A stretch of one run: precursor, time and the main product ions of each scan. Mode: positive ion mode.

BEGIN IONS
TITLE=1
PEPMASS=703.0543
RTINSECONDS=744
158.9609 240
200.9551 66
217.1218 75
226.9493 999
265.9630 66
270.9806 69
277.6938 69
362.9240 149
363.9303 78
426.2766 161
427.2692 121
430.9130 883
431.9206 108
432.9243 83
471.3595 96
479.2565 69
490.8543 66
498.8960 221
551.3140 106
566.8839 125
634.8740 110
647.4800 69
669.4859 69
699.5402 110
700.5355 127
701.3905 87
701.5284 123
701.5427 105
END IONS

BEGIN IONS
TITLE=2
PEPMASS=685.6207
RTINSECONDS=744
150.1284 60
170.0793 60
207.0715 71
221.9983 59
225.0677 117
226.9512 82
243.2052 68
265.9598 60
271.0821 56
326.9897 56
352.8968 59
356.2201 72
362.9200 60
391.2932 63
391.8050 65
416.9581 61
430.9078 88
434.3840 72
444.2262 71
469.3443 61
473.1454 63
510.2811 60
554.9009 65
636.5396 59
652.6038 60
669.4811 68
682.9596 78
683.4294 999
END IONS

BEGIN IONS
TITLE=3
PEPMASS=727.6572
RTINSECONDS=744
106.0651 56
158.9558 49
226.9530 44
306.0534 47
318.8802 48
324.1821 53
362.9475 46
412.2219 45
427.3297 42
446.3298 49
452.2956 42
453.2844 62
484.1721 60
524.8170 74
633.0955 42
658.5218 65
661.4648 98
662.4605 67
684.8901 42
685.4339 999
686.4349 567
687.4338 141
687.8981 42
688.4407 51
723.5382 42
725.4743 76
725.5512 123
725.6889 66
END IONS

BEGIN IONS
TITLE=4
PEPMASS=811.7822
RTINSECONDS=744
129.9908 66
135.0020 74
149.0624 65
150.1260 999
151.1302 127
158.9589 92
200.9596 70
211.0690 104
226.9503 162
265.9658 94
272.9889 62
306.1613 60
348.2213 62
362.9262 109
379.9193 68
406.9466 77
417.2751 72
418.2797 83
469.9135 141
479.0587 66
494.5821 76
538.1054 63
538.3038 191
539.2988 85
605.8887 69
809.4761 66
809.5175 88
809.5740 88
END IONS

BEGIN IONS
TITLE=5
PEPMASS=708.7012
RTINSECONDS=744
165.0132 93
186.1194 97
191.1808 101
226.9516 111
232.9726 101
300.9702 107
383.1466 146
430.9116 142
438.2785 99
439.2038 430
440.2007 124
495.2654 726
496.2695 312
497.2648 107
551.3290 521
552.3198 118
553.3391 118
607.3853 385
608.3923 170
639.3905 128
642.4167 111
663.4536 999
664.4536 178
665.4505 156
705.5133 118
706.1528 95
706.5145 130
706.8134 97
END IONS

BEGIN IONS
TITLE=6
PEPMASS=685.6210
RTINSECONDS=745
129.9814 45
144.9368 65
150.1256 60
197.9720 43
207.0352 42
226.9520 111
235.0663 48
255.9758 45
259.1789 55
325.0813 45
353.9060 57
355.2174 61
397.2169 46
430.0786 45
467.3391 58
498.9094 44
517.3341 44
537.9188 45
597.3130 46
613.3397 49
616.3839 46
620.4018 53
665.4574 57
673.9041 43
681.7056 49
683.4312 999
683.6245 75
683.7384 47
END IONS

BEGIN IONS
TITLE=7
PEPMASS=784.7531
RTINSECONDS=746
106.0629 41
107.0703 107
122.0948 999
123.0977 157
125.0875 55
148.1137 50
150.1241 42
158.9608 41
226.9529 143
306.8922 56
430.9134 52
515.8926 60
583.8796 88
651.8602 59
720.8578 53
781.5286 54
782.6066 55
END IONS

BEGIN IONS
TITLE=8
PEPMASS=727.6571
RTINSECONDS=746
685.4324 999
686.4371 385
687.4409 157
END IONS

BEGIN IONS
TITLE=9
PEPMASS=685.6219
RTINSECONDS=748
227.0084 208
496.3871 185
553.4771 140
683.6033 999
END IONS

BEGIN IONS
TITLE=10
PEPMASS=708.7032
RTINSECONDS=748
383.2341 68
439.3125 198
440.3129 107
495.3890 999
496.3924 275
497.3992 61
551.4631 514
552.4661 265
553.4722 70
607.5416 185
608.5455 112
609.5418 44
663.6167 725
664.6195 366
665.6205 102
END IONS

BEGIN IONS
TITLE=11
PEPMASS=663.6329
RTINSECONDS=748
159.0021 180
183.1477 89
225.1327 216
227.0070 230
227.1562 91
252.9351 98
257.0201 87
269.0203 85
295.0258 91
315.2385 96
363.0125 164
383.2368 150
384.2354 124
388.9453 134
431.0276 145
435.3259 89
437.3269 120
439.3095 509
440.3136 138
489.4377 89
495.3857 999
496.3911 453
550.4828 82
551.4575 153
607.5337 85
608.5468 129
638.9692 91
661.6258 260
END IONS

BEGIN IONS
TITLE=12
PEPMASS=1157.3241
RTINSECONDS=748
227.0067 101
494.6873 999
495.6905 361
496.6927 140
499.0367 40
END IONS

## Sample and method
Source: Cyanobacteria
MS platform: maXis
Study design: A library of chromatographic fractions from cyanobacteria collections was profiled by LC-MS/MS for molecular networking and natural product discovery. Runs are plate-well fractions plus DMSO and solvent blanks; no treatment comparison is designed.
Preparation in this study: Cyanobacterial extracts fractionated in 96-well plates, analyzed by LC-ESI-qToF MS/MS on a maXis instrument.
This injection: method: LC-ESI-qToF MS/MS, maXis
Project: Cyanobacteria
